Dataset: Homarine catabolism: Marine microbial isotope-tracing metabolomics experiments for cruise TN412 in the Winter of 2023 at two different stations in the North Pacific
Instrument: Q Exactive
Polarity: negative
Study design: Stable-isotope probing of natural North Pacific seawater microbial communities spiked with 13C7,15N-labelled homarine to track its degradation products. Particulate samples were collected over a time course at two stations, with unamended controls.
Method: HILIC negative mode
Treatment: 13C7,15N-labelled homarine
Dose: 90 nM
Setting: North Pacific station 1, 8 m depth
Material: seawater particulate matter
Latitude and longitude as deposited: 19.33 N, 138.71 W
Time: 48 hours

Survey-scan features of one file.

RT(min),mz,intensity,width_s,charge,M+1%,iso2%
9.14,129.055,2.6e4,10,-,-,-
9.16,82.040,2.4e5,3,-,-,-
9.16,68.013,2.4e5,4,-,-,-
9.16,145.051,1.9e5,5,-,-,-
9.16,82.029,1.8e5,4,-,-,-
9.16,81.045,1.6e5,4,-,-,-
9.16,137.035,1.6e5,11,-,-,-
9.16,120.056,1.5e5,5,-,-,-
9.16,136.051,1.5e5,3,-,-,-
9.16,148.051,1.4e5,3,-,-,-
9.16,110.035,1.4e5,4,-,-,-
9.16,93.045,1.3e5,9,-,-,-
9.16,163.062,1.1e5,4,-,-,-
9.16,105.045,1.1e5,8,-,-,-
9.16,150.067,1.1e5,4,-,-,-
9.16,134.035,1.0e5,8,-,-,-
9.16,124.051,9.6e4,5,-,-,-
9.16,122.035,9.2e4,4,-,-,-
9.16,133.051,9.2e4,4,-,-,-
9.16,131.035,9.2e4,6,-,-,-
9.16,65.997,9.1e4,6,-,-,-
9.16,86.024,9.1e4,6,-,-,-
9.16,107.024,8.6e4,4,-,-,-
9.16,130.040,8.1e4,8,-,-,-
9.16,159.067,7.2e4,6,-,-,-
9.16,175.062,6.6e4,9,-,-,-
9.16,93.008,6.4e4,4,-,-,-
9.16,157.051,6.1e4,4,-,-,-
9.16,118.040,5.9e4,12,-,-,-
9.16,111.019,5.4e4,10,-,-,-
9.16,114.019,3.9e4,6,-,-,-
9.17,123.055,9.3e4,9,-,-,-
9.17,95.975,5.9e4,23,-,-,-
9.17,171.138,3.7e4,42,-,-,-
9.20,114.934,3.8e4,14,-,-,-
9.20,293.177,3.1e4,16,-,-,-
9.22,154.947,1.4e5,48,-,-,-
9.22,204.913,5.9e4,49,-,-,-
9.22,61.004,4.8e4,30,-,-,-
9.25,284.268,4.3e4,14,-,-,-
9.26,188.939,2.2e5,81,-,-,-
9.26,253.093,1.7e5,11,-,-,-
9.26,123.901,3.7e4,13,-,-,-
9.26,87.008,3.4e4,7,-,-,-
9.28,162.959,2.5e5,83,-,-,-
9.28,71.013,6.6e4,19,-,-,-
9.28,161.045,4.4e4,5,-,-,-
9.28,417.976,4.3e4,33,-,-,-
9.28,400.869,4.0e4,21,-,-,-
9.29,95.979,1.4e5,65,-,-,-
9.29,116.071,7.5e4,14,-,-,-
9.29,61.006,6.5e4,6,-,-,-
9.29,194.939,3.2e4,14,-,-,-
9.31,61.027,8.6e4,17,-,-,-
9.31,194.906,7.8e4,44,-,-,-
9.31,222.915,5.2e4,36,-,-,-
9.32,312.012,1.4e5,32,-,-,-
9.34,206.046,1.3e5,113,-,-,-
9.34,239.140,4.2e4,21,-,-,-
9.34,146.045,4.2e4,22,-,-,-
9.35,96.959,4.2e4,48,-,-,-
9.37,61.001,2.0e5,10,-,-,-
9.37,103.998,7.6e4,16,-,-,-
9.39,151.025,1.4e5,20,-,-,-
9.39,61.027,7.9e4,4,-,-,-
9.39,112.985,2.7e4,9,-,-,-
9.42,132.056,1.6e5,5,-,-,-
9.42,163.896,1.2e5,7,-,-,-
9.42,105.045,8.1e4,6,-,-,-
9.42,130.040,5.4e4,8,-,-,-
9.42,163.062,5.3e4,5,-,-,-
9.42,224.875,4.6e4,8,-,-,-
9.43,165.894,1.0e5,7,-,-,-
9.43,114.935,3.3e4,11,-,-,-
9.46,120.908,9.0e4,12,-,-,-
9.46,267.963,6.0e4,6,-,-,-
9.48,214.080,1.4e5,17,-,-,-
9.48,118.910,9.0e4,15,-,-,-
9.48,124.031,3.2e4,8,-,-,-
9.49,61.017,1.7e5,9,-,-,-
9.49,356.875,7.1e4,10,-,-,-
9.49,222.817,5.0e4,7,-,-,-
9.51,358.874,9.4e4,5,-,-,-
9.52,83.024,2.4e5,10,-,-,-
9.54,92.049,1.1e5,11,-,-,-
9.54,388.640,8.7e4,26,-,-,-
9.55,115.039,4.5e4,6,-,-,-
9.57,179.844,9.2e4,26,-,-,-
9.57,181.842,7.2e4,25,-,-,-
9.57,143.920,5.8e4,8,-,-,-
9.58,267.920,1.6e5,14,-,-,-
9.58,61.036,9.2e4,62,-,-,-
9.58,373.773,8.4e4,16,-,-,-
9.58,148.112,6.0e4,36,-,-,-
9.60,214.080,1.9e5,34,-,-,-
9.60,263.924,1.6e5,12,-,-,-
9.60,61.027,1.0e5,29,-,-,-
9.62,276.821,1.2e5,11,-,-,-
9.62,175.871,1.0e5,18,-,-,-
9.62,274.823,1.0e5,17,-,-,-
9.62,130.040,7.3e4,6,-,-,-
9.62,392.819,6.8e4,25,-,-,-
9.62,207.899,5.3e4,8,-,-,-
9.63,115.075,2.3e5,130,-,-,-
9.63,78.905,8.0e4,18,-,-,-
9.65,129.091,9.5e4,60,-,-,-
9.65,296.689,8.9e4,24,-,-,-
9.65,80.929,7.9e4,13,-,-,-
9.65,226.959,5.7e4,31,-,-,-
9.65,212.017,5.6e4,41,-,-,-
9.66,61.017,1.1e5,15,-,-,-
9.66,374.869,9.7e4,20,-,-,-
9.68,177.869,2.2e5,14,-,-,-
9.68,220.894,1.0e5,15,-,-,-
9.68,358.856,7.5e4,10,-,-,-
9.68,114.055,5.8e4,11,-,-,-
9.69,179.867,1.1e5,20,-,-,-
9.69,212.132,5.8e4,22,-,-,-
9.71,61.115,2.3e5,25,-,-,-
9.71,290.007,1.2e5,29,-,-,-
9.71,61.003,1.2e5,6,-,-,-
9.71,80.902,9.2e4,21,-,-,-
9.71,157.051,4.9e4,8,-,-,-
9.73,65.013,1.9e5,16,-,-,-
9.73,375.771,8.2e4,8,-,-,-
9.74,63.999,9.9e4,57,-,-,-
9.74,216.898,8.8e4,28,-,-,-
9.74,298.686,7.9e4,16,-,-,-
9.74,393.913,6.0e4,20,-,-,-
9.76,143.107,1.2e5,22,-,-,-
9.76,376.867,7.8e4,18,-,-,-
9.77,218.896,1.8e5,28,-,-,-
9.77,284.733,1.5e5,27,-,-,-
9.77,145.051,1.1e5,7,-,-,-
9.77,390.638,6.4e4,11,-,-,-
9.77,137.035,6.4e4,7,-,-,-
9.77,386.642,6.1e4,11,-,-,-
9.77,332.860,4.5e4,21,-,-,-
9.80,92.024,1.4e5,14,-,-,-
9.80,92.049,1.1e5,45,-,-,-
9.80,68.013,1.0e5,12,-,-,-
9.80,282.735,8.9e4,24,-,-,-
9.80,264.737,8.2e4,21,-,-,-
9.80,86.024,5.8e4,26,-,-,-
9.80,110.035,5.3e4,13,-,-,-
9.82,292.005,1.3e5,33,-,-,-
9.82,205.900,1.2e5,22,-,-,-
9.82,124.077,5.5e4,7,-,-,-
9.84,286.731,1.7e5,13,-,-,-
9.84,356.876,1.0e5,8,-,-,-
9.84,82.029,9.1e4,12,-,-,-
9.84,121.051,7.9e4,8,-,-,-
9.84,105.045,6.0e4,8,-,-,-
9.84,120.056,6.0e4,13,-,-,-
9.84,107.043,5.9e4,10,-,-,-
9.84,215.068,5.1e4,7,-,-,-
9.84,157.051,4.0e4,7,-,-,-
9.85,358.874,8.3e4,16,-,-,-
9.85,115.039,6.5e4,17,-,-,-
9.85,130.040,4.6e4,22,-,-,-
9.87,118.040,4.2e4,7,-,-,-
9.90,214.081,1.8e5,46,-,-,-
9.90,288.789,5.1e4,8,-,-,-
9.90,288.729,4.8e4,6,-,-,-
9.93,120.908,9.8e4,17,-,-,-
9.93,163.062,6.9e4,12,-,-,-
9.93,222.817,6.3e4,8,-,-,-
9.93,269.961,5.0e4,14,-,-,-
9.93,267.963,4.5e4,6,-,-,-
9.94,118.910,9.1e4,25,-,-,-
9.96,224.875,5.5e4,16,-,-,-
9.96,414.163,4.7e4,8,-,-,-
9.96,164.898,4.6e4,19,-,-,-
9.96,292.845,4.1e4,7,-,-,-
9.98,61.001,2.2e5,5,-,-,-
9.98,61.036,8.6e4,16,-,-,-
9.98,137.940,4.6e4,13,-,-,-
9.99,165.894,1.1e5,16,-,-,-
9.99,61.005,7.2e4,18,-,-,-
9.99,212.017,5.5e4,46,-,-,-
9.99,283.630,4.7e4,22,-,-,-
9.99,87.008,3.7e4,9,-,-,-
9.99,222.915,3.5e4,6,-,-,-
10.01,337.906,7.9e4,20,-,-,-
10.01,226.873,5.4e4,13,-,-,-
10.01,148.112,4.0e4,15,-,-,-
10.01,212.876,3.7e4,11,-,-,-
10.01,211.278,3.5e4,7,-,-,-
10.02,163.896,1.2e5,17,-,-,-
10.02,312.012,5.3e4,12,-,-,-
10.02,151.039,4.7e4,34,-,-,-
10.02,250.037,3.3e4,8,-,-,-
10.02,284.268,3.1e4,22,-,-,-
10.05,92.024,5.1e4,9,-,-,-
10.05,272.019,4.4e4,13,-,-,-
10.05,226.957,3.7e4,9,-,-,-
10.05,290.848,3.6e4,10,-,-,-
10.05,79.956,3.6e4,7,-,-,-
10.07,84.008,6.6e4,42,-,-,-
10.07,162.901,3.8e4,12,-,-,-
10.08,212.131,5.1e4,12,-,-,-
10.08,127.076,4.7e4,12,-,-,-
10.08,124.034,2.1e4,11,-,-,-
10.10,213.074,1.9e5,9,-,-,-
10.10,171.066,1.0e5,9,-,-,-
10.10,206.046,6.3e4,19,-,-,-
10.12,253.093,1.4e5,12,-,-,-
10.12,172.957,1.1e5,14,-,-,-
10.12,154.947,4.2e4,14,-,-,-
10.13,103.998,7.0e4,22,-,-,-
10.15,83.024,2.5e5,4,-,-,-
10.15,96.959,2.3e5,5,-,-,-
10.15,156.996,1.9e5,5,-,-,-
10.15,180.926,1.9e5,6,-,-,-
10.15,246.898,1.9e5,4,-,-,-
10.15,107.035,1.9e5,3,-,-,-
10.15,90.970,1.7e5,22,-,-,-
10.15,146.965,1.5e5,4,-,-,-
10.15,249.970,1.4e5,10,-,-,-
10.15,141.001,1.4e5,25,-,-,-
10.15,156.942,1.1e5,7,-,-,-
10.15,132.056,1.1e5,4,-,-,-
10.15,222.915,1.0e5,3,-,-,-
10.15,61.027,9.5e4,17,-,-,-
10.15,145.051,8.4e4,8,-,-,-
10.15,112.985,8.3e4,5,-,-,-
10.15,194.906,6.9e4,15,-,-,-
10.15,68.013,6.3e4,9,-,-,-
10.15,157.011,5.4e4,16,-,-,-
10.15,121.051,4.8e4,8,-,-,-
10.15,117.928,3.7e4,16,-,-,-
10.16,71.013,6.1e4,30,-,-,-
10.18,258.983,1.4e5,15,-,-,-
10.18,61.017,1.0e5,12,-,-,-
10.18,346.872,4.1e4,8,-,-,-
10.19,214.081,1.4e5,14,-,-,-
10.19,94.992,5.2e4,42,-,-,-
10.19,333.019,4.6e4,15,-,-,-
10.21,123.901,4.8e4,13,-,-,-
10.22,61.036,7.8e4,11,-,-,-
10.22,180.066,5.9e4,12,-,-,-
10.22,148.112,4.2e4,33,-,-,-
10.22,179.034,4.1e4,7,-,-,-
10.22,114.935,2.5e4,11,-,-,-
10.24,61.001,2.0e5,6,-,-,-
10.24,252.884,1.3e5,11,-,-,-
10.24,260.981,1.3e5,12,-,-,-
10.24,135.970,5.7e4,9,-,-,-
10.27,165.019,9.2e4,15,-,-,-
10.27,189.076,4.5e4,16,-,-,-
10.27,212.132,3.6e4,31,-,-,-
10.27,363.972,3.2e4,8,-,-,-
10.28,157.050,3.8e4,16,-,-,-
10.28,165.040,2.4e4,14,-,-,-
10.30,74.961,8.5e4,33,-,-,-
10.30,149.045,6.2e4,9,-,-,-
10.30,136.862,3.4e4,19,-,-,-
10.30,176.904,2.8e4,7,-,-,-
10.30,361.975,2.2e4,6,-,-,-
10.31,171.138,3.7e4,32,-,-,-
10.31,160.842,3.0e4,6,-,-,-
10.33,326.007,7.7e4,8,-,-,-
10.33,93.044,5.1e4,5,-,-,-
10.33,208.845,4.8e4,21,-,-,-
10.34,132.867,8.7e4,59,-,-,-
10.34,324.009,7.7e4,7,-,-,-
10.34,328.169,6.7e4,17,-,-,-
10.34,147.029,3.2e4,18,-,-,-
10.36,156.997,1.4e5,12,-,-,-
10.36,135.894,1.1e5,37,-,-,-
10.36,170.996,9.1e4,19,-,-,-
10.36,132.899,5.3e4,27,-,-,-
10.36,121.943,3.7e4,16,-,-,-
10.36,200.093,2.3e4,4,-,-,-
10.37,88.987,1.6e5,19,-,-,-
10.37,210.932,1.6e5,19,-,-,-
10.37,61.003,1.3e5,7,-,-,-
10.37,150.055,8.5e4,9,-,-,-
10.37,212.960,8.1e4,13,-,-,-
10.37,61.027,6.9e4,6,-,-,-
10.37,140.071,4.0e4,16,-,-,-
10.37,166.036,3.8e4,7,-,-,-
10.37,124.078,2.6e4,13,-,-,-
10.37,211.931,2.4e4,14,-,-,-
10.39,132.029,9.0e4,11,-,-,-
10.39,242.104,8.5e4,17,-,-,-
10.39,268.801,7.4e4,17,-,-,-
10.39,132.953,4.5e4,14,-,-,-
10.39,280.060,4.3e4,7,-,-,-
10.39,306.013,4.2e4,29,-,-,-
10.39,164.839,3.4e4,18,-,-,-
10.39,61.011,3.3e4,8,-,-,-
10.39,117.018,2.6e4,8,-,-,-
10.40,176.975,4.5e4,11,-,-,-
10.40,161.045,4.3e4,28,-,-,-
10.40,79.956,4.1e4,18,-,-,-
10.40,288.909,3.3e4,18,-,-,-
10.42,330.919,1.2e5,15,-,-,-
10.42,119.946,9.4e4,14,-,-,-
10.42,312.909,8.9e4,17,-,-,-
10.42,286.912,8.4e4,15,-,-,-
10.42,266.804,5.3e4,18,-,-,-
10.42,209.934,5.1e4,16,-,-,-
10.42,199.170,3.0e4,12,-,-,-
10.42,166.835,2.5e4,5,-,-,-
10.44,169.098,1.5e5,21,-,-,-
10.44,130.956,6.9e4,14,-,-,-
10.44,156.990,6.2e4,9,-,-,-
10.44,332.916,5.8e4,13,-,-,-
10.44,314.906,4.7e4,15,-,-,-
10.44,204.986,4.3e4,10,-,-,-
10.44,329.923,4.0e4,7,-,-,-
10.44,115.003,3.1e4,10,-,-,-
10.44,116.892,2.4e4,11,-,-,-
10.45,154.994,1.6e5,10,-,-,-
10.45,130.995,5.2e4,18,-,-,-
10.45,157.908,3.5e4,8,-,-,-
10.47,150.886,1.1e5,22,-,-,-
10.47,132.056,7.0e4,13,-,-,-
10.47,128.998,6.5e4,15,-,-,-
10.47,61.027,4.7e4,11,-,-,-
10.47,61.018,4.7e4,7,-,-,-
10.47,258.135,4.5e4,6,-,-,-
10.47,86.024,4.0e4,12,-,-,-
10.48,197.808,1.5e5,4,-,-,-
10.48,152.883,1.5e5,20,-,-,-
10.48,83.024,1.4e5,4,-,-,-
10.48,196.065,1.4e5,42,-,-,-
10.48,140.872,1.3e5,19,-,-,-
10.48,107.035,1.2e5,6,-,-,-
10.48,195.810,1.1e5,4,-,-,-
10.48,270.798,7.5e4,8,-,-,-
10.48,210.842,7.3e4,15,-,-,-
10.48,163.061,4.5e4,10,-,-,-
10.48,155.910,4.3e4,15,-,-,-
10.48,114.895,3.5e4,16,-,-,-
10.48,82.960,3.1e4,5,-,-,-
10.48,124.033,2.1e4,15,-,-,-
10.50,346.891,1.3e5,32,-,-,-
10.50,406.902,1.1e5,17,-,-,-
10.50,348.889,6.9e4,27,-,-,-
10.50,161.077,6.9e4,9,-,-,-
10.50,304.016,6.4e4,20,-,-,-
10.50,258.921,5.6e4,11,-,-,-
10.50,162.842,4.8e4,17,-,-,-
10.50,154.880,4.2e4,21,-,-,-
10.50,167.091,3.2e4,7,-,-,-
10.50,76.958,2.9e4,10,-,-,-
10.51,95.975,6.9e4,24,-,-,-
10.51,188.092,5.6e4,15,-,-,-
10.51,232.925,4.6e4,17,-,-,-
10.51,179.034,3.9e4,8,-,-,-
10.51,114.935,2.4e4,19,-,-,-
10.53,248.053,1.5e5,66,-,-,-
10.53,275.078,6.8e4,10,-,-,-
10.53,212.839,3.5e4,9,-,-,-
10.54,148.863,5.8e4,24,-,-,-
10.54,143.045,5.5e4,10,-,-,-
10.54,135.970,2.1e4,6,-,-,-
10.56,108.901,4.8e4,18,-,-,-
10.56,179.056,2.7e4,10,-,-,-
10.56,247.082,2.5e4,9,-,-,-
10.56,199.170,2.1e4,30,-,-,-
10.56,154.086,1.8e4,9,-,-,-
10.57,107.035,8.0e4,8,-,-,-
10.57,127.050,7.0e4,13,-,-,-
10.57,256.236,4.0e4,21,-,-,-
10.57,148.051,3.7e4,6,-,-,-
10.59,149.045,1.1e5,11,-,-,-
10.59,135.944,1.1e5,36,-,-,-
10.59,270.112,2.2e4,6,-,-,-
10.60,146.866,1.6e5,28,-,-,-
10.60,105.018,7.8e4,8,-,-,-
10.60,90.009,3.9e4,8,-,-,-
10.60,215.010,3.0e4,11,-,-,-
10.62,226.956,2.5e4,10,-,-,-
10.62,124.079,2.0e4,13,-,-,-
10.63,155.011,1.9e5,9,-,-,-
10.63,61.004,3.8e4,19,-,-,-
10.63,247.061,3.6e4,20,-,-,-
10.63,131.889,1.9e4,21,-,-,-
10.65,199.037,2.2e4,5,-,-,-
10.65,78.958,2.1e4,14,-,-,-
10.67,109.040,7.5e4,5,-,-,-
10.67,99.008,2.0e4,16,-,-,-
10.70,198.954,5.0e4,30,-,-,-
10.70,137.940,4.8e4,44,-,-,-
10.70,283.630,2.3e4,19,-,-,-
10.70,96.008,2.0e4,7,-,-,-
10.71,228.070,3.1e4,7,-,-,-
10.71,143.070,1.8e4,6,-,-,-
10.73,61.027,4.4e4,15,-,-,-
10.73,187.061,4.1e4,10,-,-,-
10.74,347.891,2.4e4,22,-,-,-
10.76,284.268,2.3e4,31,-,-,-
10.77,268.914,3.1e4,29,-,-,-
10.77,108.936,1.7e4,14,-,-,-
10.79,214.081,6.0e4,19,-,-,-
10.79,171.138,2.3e4,24,-,-,-
10.79,164.038,2.3e4,8,-,-,-
